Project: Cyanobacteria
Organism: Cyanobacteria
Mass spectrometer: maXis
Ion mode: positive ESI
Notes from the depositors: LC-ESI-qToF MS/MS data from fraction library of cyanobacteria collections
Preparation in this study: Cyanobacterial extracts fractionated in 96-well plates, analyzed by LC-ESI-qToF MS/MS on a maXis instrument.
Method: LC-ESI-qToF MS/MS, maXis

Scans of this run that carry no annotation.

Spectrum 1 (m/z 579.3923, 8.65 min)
266.0634(5%)
301.2108(100%)
302.2158(21%)
577.3766(5%)

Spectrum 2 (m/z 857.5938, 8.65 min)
121.0988(8%)
184.9347(9%)
291.1918(7%)
293.0999(7%)
301.2116(100%)
302.2143(30%)
317.1915(8%)
323.1519(7%)
342.2363(7%)
492.1715(8%)
501.3433(8%)
565.4775(7%)
579.4285(12%)
581.4169(7%)
588.3469(7%)
588.6751(7%)
640.6682(8%)
853.6256(7%)

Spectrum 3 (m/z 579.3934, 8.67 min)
179.1064(9%)
207.0942(10%)
235.1345(9%)
239.2347(11%)
241.1131(9%)
279.1887(9%)
280.2470(12%)
297.2207(10%)
301.1788(14%)
301.2119(100%)
302.2183(22%)
319.1757(9%)
321.2295(9%)
325.1547(9%)
334.0839(11%)
553.4519(9%)
577.3467(24%)
577.3961(12%)

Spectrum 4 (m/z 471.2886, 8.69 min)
206.0618(26%)
221.1183(30%)
226.1354(29%)
235.1224(26%)
250.1856(25%)
273.1255(81%)
290.1877(28%)
293.2568(28%)
294.1844(28%)
319.2115(27%)
321.1628(32%)
382.2521(29%)
393.3101(29%)
403.1382(33%)
444.2253(26%)
463.2479(27%)
468.3101(26%)
469.3089(100%)

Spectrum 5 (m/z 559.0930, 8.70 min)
301.2106(100%)
302.2121(10%)
516.4534(5%)
533.9373(4%)
551.3710(4%)
557.2977(4%)

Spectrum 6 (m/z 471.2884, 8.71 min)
166.0972(62%)
240.2518(66%)
258.2505(59%)
273.1249(56%)
303.2292(74%)
322.2727(70%)
341.3149(68%)
371.1867(72%)
384.2387(64%)
386.2424(65%)
401.2624(100%)
445.2491(56%)
446.1943(64%)
454.5092(68%)
464.3362(72%)
468.5357(99%)
469.2996(87%)
469.3731(62%)

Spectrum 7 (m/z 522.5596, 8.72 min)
156.0593(55%)
161.0303(48%)
179.1757(49%)
221.1123(55%)
237.1589(46%)
237.1804(48%)
269.3128(54%)
270.3130(100%)
271.2823(61%)
272.3255(59%)
289.1783(49%)
296.1981(57%)
310.0941(48%)
321.1769(74%)
389.1497(55%)
433.1802(61%)
452.7800(59%)
520.5812(48%)

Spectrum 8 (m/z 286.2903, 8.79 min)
284.2956(100%)

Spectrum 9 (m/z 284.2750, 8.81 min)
107.9937(77%)
113.0624(82%)
116.1106(74%)
141.8345(80%)
150.9791(100%)
172.0459(74%)
183.1696(75%)
194.8555(83%)
195.9877(94%)
200.1999(80%)
200.9863(85%)
208.1555(75%)
225.1702(75%)
241.1568(88%)
262.1574(91%)
268.3063(80%)
276.9792(91%)
282.2800(92%)

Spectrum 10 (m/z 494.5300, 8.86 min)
111.9668(38%)
166.1178(38%)
226.9571(100%)
232.1326(40%)
242.1867(48%)
245.0846(41%)
264.1165(40%)
271.3218(40%)
288.9239(91%)
301.2126(49%)
332.2515(45%)
407.2642(42%)
408.2688(40%)
414.3060(41%)
416.1835(38%)
419.1645(38%)
421.3388(45%)
489.0954(38%)

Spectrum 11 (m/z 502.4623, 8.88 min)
111.0443(60%)
111.1219(58%)
226.9501(100%)
262.9181(49%)
269.0917(100%)
271.0923(52%)
287.0910(48%)
301.2107(87%)
354.1950(56%)
357.1448(51%)
366.0674(52%)
418.1995(48%)
437.1823(51%)
467.2943(54%)
469.3026(78%)
470.1046(60%)
487.1302(55%)
490.3108(56%)

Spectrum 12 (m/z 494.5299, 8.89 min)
135.1165(44%)
184.0645(52%)
212.0955(47%)
216.9247(38%)
220.9357(45%)
226.9503(100%)
241.1348(39%)
265.0713(40%)
270.3127(38%)
275.2759(43%)
288.9213(78%)
310.2834(41%)
365.2225(52%)
427.4015(43%)
442.1851(42%)
492.5271(54%)
492.5574(89%)
492.9226(51%)

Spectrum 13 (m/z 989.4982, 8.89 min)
226.9465(6%)
307.0823(4%)
469.3015(30%)
470.3143(7%)
471.3029(7%)
505.2803(100%)
506.2830(33%)
507.2798(57%)
508.2846(22%)
509.2837(7%)
510.2785(6%)

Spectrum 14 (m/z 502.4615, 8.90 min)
75.9212(26%)
195.0930(22%)
197.0921(22%)
233.0886(24%)
237.1069(24%)
243.1196(24%)
245.1361(37%)
267.0861(40%)
268.0929(22%)
269.0870(22%)
271.1093(22%)
437.1937(29%)
469.3021(100%)
470.3127(36%)
483.3734(24%)
498.3229(32%)
500.3922(23%)
500.5221(33%)

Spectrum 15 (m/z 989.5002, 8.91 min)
160.0725(4%)
271.1051(6%)
273.1031(5%)
469.3045(22%)
470.3050(6%)
471.2971(10%)
472.3054(6%)
505.2813(100%)
506.2829(45%)
507.2813(88%)
508.2816(22%)
508.5746(5%)
509.2748(11%)
510.2727(5%)
987.7458(4%)

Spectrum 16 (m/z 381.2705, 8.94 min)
106.9541(36%)
127.1087(34%)
215.1413(35%)
255.1747(37%)
259.2469(34%)
264.1625(34%)
269.1439(30%)
295.1928(100%)
296.1991(30%)
301.2083(62%)
303.2580(34%)
313.2036(77%)
324.6932(40%)
331.2210(87%)
343.1384(31%)
359.7114(36%)
360.2428(35%)
363.3095(43%)

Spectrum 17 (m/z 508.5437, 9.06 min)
209.0554(69%)
237.1872(78%)
239.1567(75%)
242.9341(64%)
262.2190(76%)
276.7411(61%)
288.9153(90%)
302.1776(76%)
369.0707(64%)
374.9160(69%)
425.1470(91%)
426.3747(64%)
427.2134(64%)
465.2557(100%)
465.3630(69%)
467.3527(68%)
479.0139(69%)
505.2752(68%)

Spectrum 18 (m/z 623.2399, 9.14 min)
109.1032(39%)
175.0349(36%)
226.9494(57%)
230.9255(46%)
285.1535(43%)
331.9556(57%)
371.1695(55%)
374.9091(43%)
416.8636(44%)
426.1661(41%)
522.6012(47%)
545.2580(79%)
546.2559(61%)
604.5997(100%)
605.2773(71%)
620.4043(41%)
621.4572(46%)
621.6797(40%)

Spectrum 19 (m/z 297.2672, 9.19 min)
158.9650(4%)
226.9533(4%)
256.2635(100%)
257.2654(24%)

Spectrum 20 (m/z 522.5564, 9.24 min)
151.1499(18%)
239.2025(17%)
240.1945(18%)
243.2885(17%)
251.1604(16%)
255.2451(18%)
270.3167(27%)
283.0137(19%)
420.3161(21%)
421.7411(25%)
425.8500(17%)
456.8419(22%)
479.2676(30%)
480.2709(49%)
485.2808(17%)
505.7401(17%)
520.3071(17%)
520.5764(100%)

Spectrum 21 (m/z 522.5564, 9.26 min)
191.0664(18%)
210.1188(18%)
212.0965(19%)
239.2038(17%)
252.1294(20%)
263.1225(18%)
270.3091(32%)
280.1653(17%)
311.1653(17%)
347.1797(17%)
350.1895(18%)
362.9284(20%)
453.1634(25%)
475.3981(19%)
478.8015(17%)
516.4921(18%)
520.5926(100%)
520.6883(17%)

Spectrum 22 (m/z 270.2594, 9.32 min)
121.0336(65%)
133.9850(78%)
135.0013(71%)
147.9593(65%)
156.1071(67%)
158.9606(70%)
160.9652(70%)
174.9977(90%)
175.9863(67%)
189.9976(67%)
214.9808(78%)
238.1660(68%)
239.0728(67%)
243.0708(100%)
247.0269(65%)
250.9487(70%)
251.0969(65%)
265.1953(75%)

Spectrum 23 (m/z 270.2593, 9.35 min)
102.0921(75%)
110.9965(58%)
115.0177(52%)
123.0606(57%)
135.0083(85%)
135.1170(70%)
151.1473(75%)
152.1103(52%)
155.1074(82%)
179.1391(58%)
182.1668(58%)
202.8955(67%)
218.1582(85%)
228.2328(58%)
251.1947(66%)
252.8659(61%)
254.9396(82%)
268.2639(100%)

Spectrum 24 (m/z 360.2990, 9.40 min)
54.0323(23%)
103.0534(25%)
105.0719(100%)
106.0730(18%)
122.1001(24%)
146.0628(18%)
149.0313(22%)
157.1231(22%)
158.9645(41%)
166.9837(20%)
226.9551(26%)
275.8977(18%)
293.8986(28%)
329.3748(18%)
340.3351(23%)
357.3938(19%)
358.3387(18%)
358.3708(25%)

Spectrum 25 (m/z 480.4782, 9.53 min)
138.1850(89%)
140.9614(91%)
155.8311(89%)
176.0837(79%)
212.0234(73%)
256.2213(73%)
263.1218(71%)
297.8381(91%)
298.0510(88%)
326.3444(84%)
403.2189(93%)
414.8699(91%)
416.8908(79%)
433.2723(100%)
439.3367(73%)
445.2795(79%)
477.2774(75%)
478.3366(79%)

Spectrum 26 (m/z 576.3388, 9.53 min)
151.0761(56%)
158.9582(47%)
226.9595(94%)
233.0799(47%)
235.0710(44%)
267.9045(44%)
309.2054(50%)
371.1569(43%)
372.1812(43%)
439.2533(59%)
441.8220(49%)
504.8574(48%)
537.7755(43%)
554.8305(50%)
556.0452(52%)
573.3043(47%)
573.8381(51%)
574.4109(100%)

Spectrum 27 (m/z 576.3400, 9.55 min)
146.0915(44%)
197.2294(45%)
226.9488(72%)
255.1457(52%)
315.2319(45%)
349.3102(46%)
385.3637(42%)
440.1503(49%)
444.8679(70%)
459.1887(45%)
540.8484(44%)
541.8484(42%)
565.3889(47%)
565.8843(57%)
573.3884(71%)
573.9127(100%)
574.3906(61%)
574.5388(42%)

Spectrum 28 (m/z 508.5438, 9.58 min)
50.9942(71%)
134.1125(54%)
171.0816(61%)
215.9737(54%)
270.3136(100%)
284.3233(80%)
306.9247(57%)
314.2788(51%)
315.0413(57%)
359.2092(53%)
367.7070(57%)
378.3103(58%)
381.2809(57%)
382.3151(47%)
410.3267(52%)
441.8764(47%)
471.0896(54%)
505.3892(51%)

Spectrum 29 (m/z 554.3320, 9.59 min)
117.0905(51%)
179.0989(67%)
220.9324(45%)
226.9535(55%)
255.0727(61%)
265.9603(45%)
319.0593(60%)
358.2707(45%)
363.9276(51%)
404.9110(45%)
420.8903(46%)
452.5482(52%)
515.2297(52%)
528.4805(55%)
544.3669(49%)
545.4260(54%)
551.9108(100%)
552.3393(54%)

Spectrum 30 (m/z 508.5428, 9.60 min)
147.0819(76%)
156.0747(62%)
170.9645(60%)
188.8937(51%)
261.9515(99%)
268.3021(56%)
270.3189(76%)
288.9457(62%)
306.8934(62%)
312.8764(51%)
366.1595(62%)
366.4071(75%)
371.1609(100%)
417.2405(53%)
437.2331(62%)
468.1660(53%)
492.5395(62%)
505.3138(84%)

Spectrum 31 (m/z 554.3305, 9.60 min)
107.9648(38%)
123.9982(66%)
167.0685(38%)
226.9506(37%)
235.2054(36%)
299.1721(41%)
335.2295(37%)
347.8800(38%)
354.0609(44%)
374.9043(48%)
385.1765(44%)
417.2446(36%)
524.8411(51%)
551.0359(52%)
551.3531(43%)
552.0359(45%)
552.3902(100%)
552.5460(37%)

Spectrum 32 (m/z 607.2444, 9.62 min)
144.0759(36%)
226.9494(41%)
279.1962(33%)
336.9253(42%)
338.9634(35%)
430.9166(37%)
460.2105(37%)
472.9119(34%)
487.2630(36%)
492.2304(42%)
519.2895(36%)
541.2886(39%)
547.2737(92%)
548.2681(68%)
549.2750(35%)
576.8796(36%)
576.9601(38%)
605.4233(100%)

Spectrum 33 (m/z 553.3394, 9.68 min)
175.9548(34%)
231.1916(39%)
243.1766(36%)
284.2905(35%)
394.3133(35%)
418.3436(33%)
446.3100(39%)
449.3124(34%)
474.4743(36%)
475.3112(34%)
495.5836(38%)
511.2322(47%)
514.3640(35%)
542.8973(39%)
550.4087(43%)
550.6254(100%)
550.9016(35%)
551.3280(71%)

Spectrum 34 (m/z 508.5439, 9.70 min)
144.0834(79%)
166.0876(63%)
241.0183(82%)
256.2982(100%)
270.3218(81%)
293.2068(76%)
333.1854(60%)
412.2160(63%)
424.1387(57%)
434.1268(55%)
434.3507(66%)
437.0132(72%)
443.5393(55%)
455.3939(70%)
464.1237(57%)
474.2930(78%)
492.5483(60%)
506.6125(55%)

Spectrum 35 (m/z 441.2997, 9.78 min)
117.9578(56%)
143.1102(81%)
158.9625(70%)
172.0017(78%)
191.1816(64%)
216.9224(59%)
227.9530(67%)
229.0841(64%)
241.2189(68%)
244.0377(64%)
286.2427(56%)
330.2494(100%)
371.1556(100%)
375.1742(71%)
382.2025(71%)
398.2835(63%)
415.2797(56%)
422.4597(73%)

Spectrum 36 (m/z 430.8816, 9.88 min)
158.9658(12%)
226.9522(100%)
227.9567(6%)
228.9563(6%)
229.0753(7%)
252.8786(6%)
255.0890(6%)
301.1791(6%)
318.8644(7%)
352.2030(7%)
362.9214(7%)
377.3207(6%)
388.8608(6%)
396.3365(6%)
409.3324(6%)
428.3362(7%)
428.4371(6%)
429.3120(8%)

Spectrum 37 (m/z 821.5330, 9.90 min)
158.9617(100%)
184.8898(63%)
216.1001(60%)
243.9407(69%)
301.1795(68%)
306.8942(63%)
320.8898(59%)
456.8394(71%)
489.3265(60%)
494.5644(97%)
514.4365(68%)
522.5973(62%)
557.7750(82%)
569.8568(72%)
579.2582(72%)
660.8138(63%)
690.5547(76%)
817.6398(72%)

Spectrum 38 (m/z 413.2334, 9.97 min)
95.0856(23%)
109.1006(81%)
123.1277(18%)
127.1154(19%)
161.1330(28%)
177.1280(18%)
218.1862(20%)
220.0980(22%)
267.1192(19%)
285.1921(19%)
290.8862(21%)
301.1422(41%)
371.1621(46%)
395.3736(41%)
410.4717(100%)
411.3056(33%)
411.3632(28%)
411.4805(55%)

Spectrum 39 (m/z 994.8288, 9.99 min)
183.0582(6%)
214.0963(6%)
226.9516(11%)
227.9609(6%)
270.3208(5%)
310.8443(5%)
357.2124(5%)
453.3356(5%)
495.3022(6%)
496.3076(14%)
497.3204(9%)
521.3546(5%)
522.5969(100%)
523.5424(5%)
523.6005(43%)
524.6028(10%)
524.8525(6%)
525.6165(5%)

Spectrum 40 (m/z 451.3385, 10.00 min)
209.2124(21%)
214.7693(23%)
218.9275(19%)
228.2340(37%)
239.1606(19%)
250.8780(20%)
261.0269(20%)
298.3112(21%)
317.8900(26%)
324.3443(22%)
350.8025(20%)
364.2572(19%)
390.1240(21%)
405.8358(21%)
413.2634(100%)
413.3436(21%)
418.2810(20%)
423.2159(25%)

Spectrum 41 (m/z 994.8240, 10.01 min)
158.9647(13%)
226.9547(22%)
388.8516(6%)
398.8865(10%)
408.0758(7%)
425.1544(6%)
456.8511(6%)
494.5728(7%)
496.3013(10%)
522.5939(100%)
523.5978(73%)
566.8825(8%)
664.8904(8%)
858.7628(8%)
915.7679(9%)
925.5978(7%)
926.1185(8%)
987.6358(7%)

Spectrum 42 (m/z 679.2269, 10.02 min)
203.1158(17%)
397.1306(9%)
505.2408(39%)
506.2470(15%)
541.2202(15%)
543.2211(16%)
544.2211(7%)
577.1970(28%)
578.2021(7%)
579.1917(29%)
580.1994(12%)
581.1954(10%)
613.3045(8%)
614.3027(7%)
641.3014(7%)
643.4511(7%)
677.2849(100%)
677.4576(24%)

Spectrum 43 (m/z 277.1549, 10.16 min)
48.0487(57%)
97.1009(51%)
113.9500(50%)
135.0028(51%)
141.0766(55%)
179.0718(62%)
182.0586(69%)
183.0184(65%)
188.9151(51%)
234.1991(52%)
235.8953(51%)
238.9062(52%)
240.2738(64%)
253.0015(65%)
258.8910(64%)
261.1114(54%)
275.1209(84%)
275.1482(100%)

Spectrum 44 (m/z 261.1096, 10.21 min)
72.0439(18%)
158.9709(14%)
195.0633(14%)
228.7883(18%)
240.7703(16%)
240.8907(16%)
242.8684(18%)
243.8990(16%)
245.0658(13%)
250.9385(13%)
255.2184(12%)
256.2591(14%)
258.2798(100%)
258.3178(13%)
259.0260(23%)
259.0828(13%)
259.1232(16%)
259.2768(46%)

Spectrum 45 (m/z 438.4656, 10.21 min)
105.0681(44%)
157.0498(51%)
205.0459(43%)
288.9182(56%)
301.1664(48%)
302.1772(59%)
309.2542(49%)
320.8674(63%)
325.0837(56%)
357.2282(61%)
362.2139(55%)
368.7572(45%)
371.1579(100%)
395.2275(56%)
399.3327(45%)
406.2217(54%)
421.8302(46%)
427.2835(50%)

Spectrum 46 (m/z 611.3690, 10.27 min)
174.9337(46%)
216.9305(47%)
226.9461(63%)
283.0462(59%)
291.1992(55%)
442.8691(46%)
473.2786(46%)
484.3910(65%)
518.3252(47%)
529.1912(49%)
570.3367(50%)
576.8756(52%)
589.1277(47%)
603.0029(53%)
608.6846(46%)
609.0645(49%)
609.3635(100%)
609.5245(60%)

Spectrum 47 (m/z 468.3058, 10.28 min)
110.1291(23%)
156.1359(18%)
160.9718(19%)
212.1068(37%)
262.9438(20%)
284.8178(18%)
301.1714(19%)
312.2287(19%)
330.9039(21%)
353.4020(19%)
374.1918(18%)
398.1405(18%)
398.8932(20%)
409.2674(18%)
425.4015(19%)
432.9497(19%)
466.3183(100%)
466.5314(99%)

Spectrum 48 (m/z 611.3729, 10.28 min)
137.0962(66%)
147.1171(68%)
226.9529(61%)
255.2374(60%)
267.1522(58%)
270.9744(52%)
352.2545(56%)
375.0083(57%)
392.4236(52%)
405.8326(52%)
459.3941(53%)
469.3684(54%)
503.8795(57%)
509.2809(61%)
512.8528(61%)
545.4083(56%)
609.3597(100%)
609.4631(56%)

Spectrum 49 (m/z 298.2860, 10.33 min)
57.0264(43%)
68.9348(29%)
184.8888(100%)
280.3005(64%)
283.1797(35%)
283.2869(31%)
296.0716(29%)

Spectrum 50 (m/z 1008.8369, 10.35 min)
158.9658(11%)
175.9561(9%)
226.9535(20%)
242.9319(20%)
314.1831(10%)
333.9550(11%)
430.9089(17%)
507.8087(10%)
522.5950(100%)
523.6015(32%)
524.6072(13%)
536.7844(9%)
573.1432(10%)
592.8469(9%)
625.8887(13%)
680.0575(11%)
702.9663(9%)
902.6168(10%)

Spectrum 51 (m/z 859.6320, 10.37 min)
115.1169(9%)
158.9609(12%)
185.1267(9%)
226.9503(18%)
244.9225(8%)
246.9979(8%)
359.2281(8%)
368.8947(8%)
430.9192(8%)
449.8055(8%)
465.2217(8%)
475.2717(9%)
498.9113(13%)
522.5972(100%)
523.6000(31%)
524.6049(10%)
617.4594(8%)
856.7190(9%)

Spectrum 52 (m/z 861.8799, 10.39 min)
226.9556(14%)
320.8626(7%)
522.5978(100%)
523.5994(39%)
524.6027(7%)
757.5829(7%)
859.5316(5%)
859.6993(6%)

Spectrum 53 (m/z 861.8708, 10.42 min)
76.9190(9%)
158.9635(18%)
226.9517(28%)
252.8747(9%)
257.0753(10%)
320.8557(14%)
340.3497(10%)
401.9538(10%)
446.8879(11%)
502.4024(10%)
522.5939(100%)
523.6039(56%)
559.4446(10%)
639.8413(10%)
660.7938(14%)
699.5579(10%)
857.9745(16%)
859.6998(11%)

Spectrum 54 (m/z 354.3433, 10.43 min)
90.9710(12%)
154.1580(10%)
201.0479(11%)
259.0188(11%)
284.2941(100%)
284.8300(10%)
285.2977(18%)
286.3028(11%)
288.9234(20%)
289.1822(10%)
300.2859(11%)
301.3615(13%)
314.1908(13%)
332.3645(12%)
338.3408(15%)
351.2881(14%)
352.3257(11%)
352.3734(13%)

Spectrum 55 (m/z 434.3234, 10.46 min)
90.9786(52%)
158.9660(62%)
178.1203(65%)
184.8895(100%)
214.2425(54%)
214.2660(49%)
226.9498(89%)
227.9509(38%)
228.9541(79%)
242.0536(40%)
313.2108(50%)
320.8710(30%)
367.0285(40%)
386.8581(62%)
391.8290(39%)
429.2193(51%)
431.3654(37%)
432.2909(45%)

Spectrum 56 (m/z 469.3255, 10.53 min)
158.9634(23%)
226.9509(23%)
227.0069(22%)
246.7666(23%)
265.9751(28%)
320.8724(25%)
357.1492(25%)
358.1578(27%)
369.1127(24%)
401.9416(42%)
436.4017(24%)
466.3208(63%)
466.5339(100%)
466.8199(56%)
467.2842(26%)
467.3586(52%)
467.5384(76%)
467.7979(52%)

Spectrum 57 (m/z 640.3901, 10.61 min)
231.1997(78%)
282.3210(89%)
286.3029(100%)
301.2120(73%)
318.8567(62%)
364.9384(69%)
365.1057(64%)
482.5095(80%)
488.3538(62%)
550.5561(69%)
581.1995(81%)
582.8749(64%)
606.4037(92%)
606.9086(64%)
608.0121(64%)
621.6799(66%)
636.3878(88%)
638.6020(78%)

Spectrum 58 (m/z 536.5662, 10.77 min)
198.9850(61%)
200.9505(48%)
226.9551(100%)
257.2668(83%)
265.9666(47%)
282.3135(51%)
284.3297(47%)
284.8133(46%)
366.8760(54%)
400.8017(45%)
409.7994(51%)
438.4996(71%)
451.3265(61%)
452.7947(52%)
453.7946(44%)
520.5884(54%)
533.3790(63%)
534.5946(54%)

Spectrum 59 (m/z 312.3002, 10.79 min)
100.0764(55%)
128.9631(48%)
158.9623(92%)
160.9719(54%)
174.9419(54%)
214.1288(45%)
217.0067(52%)
235.1438(47%)
242.9274(87%)
243.0483(52%)
259.8810(56%)
271.6990(62%)
272.9830(46%)
273.2231(51%)
294.1405(47%)
309.1341(57%)
310.1613(46%)
310.3095(100%)

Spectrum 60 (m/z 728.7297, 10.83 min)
111.0499(11%)
158.9644(17%)
184.8899(11%)
200.9575(10%)
226.9523(13%)
252.8761(14%)
320.8670(9%)
328.1729(11%)
343.1858(9%)
365.1358(9%)
553.0847(10%)
592.8231(11%)
685.4366(100%)
685.5385(10%)
686.4420(41%)
687.4482(11%)
725.0382(13%)
726.4799(9%)

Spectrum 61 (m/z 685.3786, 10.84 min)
158.9675(26%)
193.1228(20%)
226.9507(100%)
238.9891(25%)
255.1113(23%)
294.9330(27%)
305.1771(25%)
318.8710(22%)
356.8186(27%)
362.9271(31%)
419.3889(43%)
447.9172(20%)
483.8044(20%)
522.6018(28%)
599.8895(22%)
634.8679(38%)
651.5072(25%)
683.4326(37%)

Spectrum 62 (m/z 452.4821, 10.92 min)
183.1822(57%)
200.8643(51%)
216.9419(69%)
226.2548(51%)
228.2647(69%)
256.3032(63%)
294.3279(60%)
326.0601(57%)
333.1664(57%)
362.9335(51%)
385.1757(100%)
391.6866(50%)
413.2705(52%)
414.2687(50%)
449.2145(50%)
449.4212(55%)
449.7419(52%)
450.7511(64%)

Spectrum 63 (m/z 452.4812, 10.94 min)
160.9715(77%)
226.9483(77%)
227.9579(67%)
229.2305(94%)
247.0162(88%)
249.9208(100%)
262.0374(100%)
296.2219(87%)
371.1678(71%)
372.1575(77%)
380.7014(87%)
385.1749(85%)
385.2343(92%)
388.8551(65%)
449.4923(73%)
449.9777(73%)
450.2134(85%)
450.6617(71%)

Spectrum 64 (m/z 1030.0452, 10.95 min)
158.9627(13%)
226.9495(33%)
284.9144(13%)
296.8695(10%)
371.1908(13%)
491.4401(11%)
500.4004(11%)
516.8071(13%)
519.4071(11%)
522.5952(100%)
523.5991(63%)
524.6025(16%)
566.8896(10%)
622.0306(10%)
641.1490(10%)
668.9967(10%)
761.7383(14%)
924.9988(11%)

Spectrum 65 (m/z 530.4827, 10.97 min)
56.9347(14%)
109.0789(13%)
158.9628(56%)
190.9107(19%)
226.9507(100%)
227.9567(20%)
294.9375(16%)
316.7981(14%)
336.9138(14%)
390.9616(13%)
402.3117(14%)
420.8937(14%)
430.9052(19%)
496.3164(15%)
498.8954(14%)
508.8443(17%)
509.3157(15%)
528.5508(26%)

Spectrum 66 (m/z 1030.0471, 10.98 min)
158.9831(8%)
183.0984(8%)
226.9502(29%)
263.1982(8%)
303.1562(8%)
316.2706(8%)
367.1607(7%)
402.2279(8%)
418.7979(9%)
490.0865(9%)
494.5565(13%)
522.6002(100%)
523.5981(12%)
613.5035(8%)
816.8136(8%)
923.7279(8%)
941.9672(8%)
966.0049(8%)

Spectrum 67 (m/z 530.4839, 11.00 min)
110.0580(16%)
158.9634(18%)
226.9502(100%)
242.9301(18%)
251.1935(16%)
259.0920(16%)
267.2950(16%)
269.1820(18%)
291.1375(16%)
298.6829(27%)
329.2477(16%)
395.2310(23%)
452.4720(15%)
469.7991(16%)
511.0018(20%)
519.2261(18%)
520.4556(15%)
528.5447(40%)

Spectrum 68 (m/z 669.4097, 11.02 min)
115.1147(11%)
173.1535(11%)
179.1087(12%)
193.1142(11%)
215.1198(11%)
226.9510(100%)
268.2819(11%)
314.8289(11%)
362.9286(30%)
369.2080(12%)
430.9220(17%)
498.9047(37%)
499.8893(11%)
567.9386(13%)
606.7706(12%)
637.9141(11%)
665.4304(14%)
667.5034(15%)

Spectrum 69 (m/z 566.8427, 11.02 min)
158.9627(31%)
216.9185(6%)
226.9520(100%)
226.9888(5%)
294.9423(14%)
296.3285(7%)
362.9249(42%)
392.3958(5%)
430.9126(20%)
431.9114(7%)
498.9066(8%)
530.5289(5%)
558.3759(5%)
563.3242(7%)
563.3658(10%)
563.7635(5%)
564.5869(6%)
564.6343(14%)

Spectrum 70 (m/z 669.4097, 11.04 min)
158.9648(26%)
226.9498(100%)
228.9626(14%)
294.9392(18%)
311.2961(18%)
362.9230(74%)
400.8605(15%)
430.9138(63%)
498.8974(41%)
501.7235(15%)
537.1667(14%)
640.4483(23%)
664.4753(14%)
665.4340(14%)
666.6095(22%)
666.9957(25%)
667.4106(15%)
667.4897(37%)

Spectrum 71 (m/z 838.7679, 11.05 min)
158.9669(13%)
226.9506(100%)
227.9552(13%)
291.1918(12%)
294.9365(22%)
362.9243(14%)
430.9096(26%)
431.9077(9%)
498.9017(13%)
566.8862(20%)
634.8760(11%)
635.8644(10%)
702.8622(45%)
702.9211(13%)
703.8682(9%)
770.8384(10%)
836.4758(10%)
836.6198(9%)

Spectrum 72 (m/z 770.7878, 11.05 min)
142.8734(8%)
158.9643(12%)
226.9526(100%)
362.9293(26%)
430.9112(25%)
431.0011(9%)
451.3067(9%)
497.2761(10%)
498.9038(42%)
500.9037(10%)
566.8929(19%)
670.5369(9%)
699.4058(9%)
702.8700(12%)
735.4037(12%)
737.3829(16%)
738.3961(9%)
739.1166(9%)

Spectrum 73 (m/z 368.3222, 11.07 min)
252.8771(5%)
282.3166(100%)
283.3208(33%)
308.3304(24%)
309.3365(5%)
324.3228(6%)
326.3427(75%)
327.3467(17%)
328.3450(5%)

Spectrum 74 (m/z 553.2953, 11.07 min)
268.3017(7%)
441.2211(18%)
497.2783(100%)
498.2821(31%)
499.2873(6%)
508.5378(4%)
550.6256(13%)
551.3523(4%)
551.6294(9%)
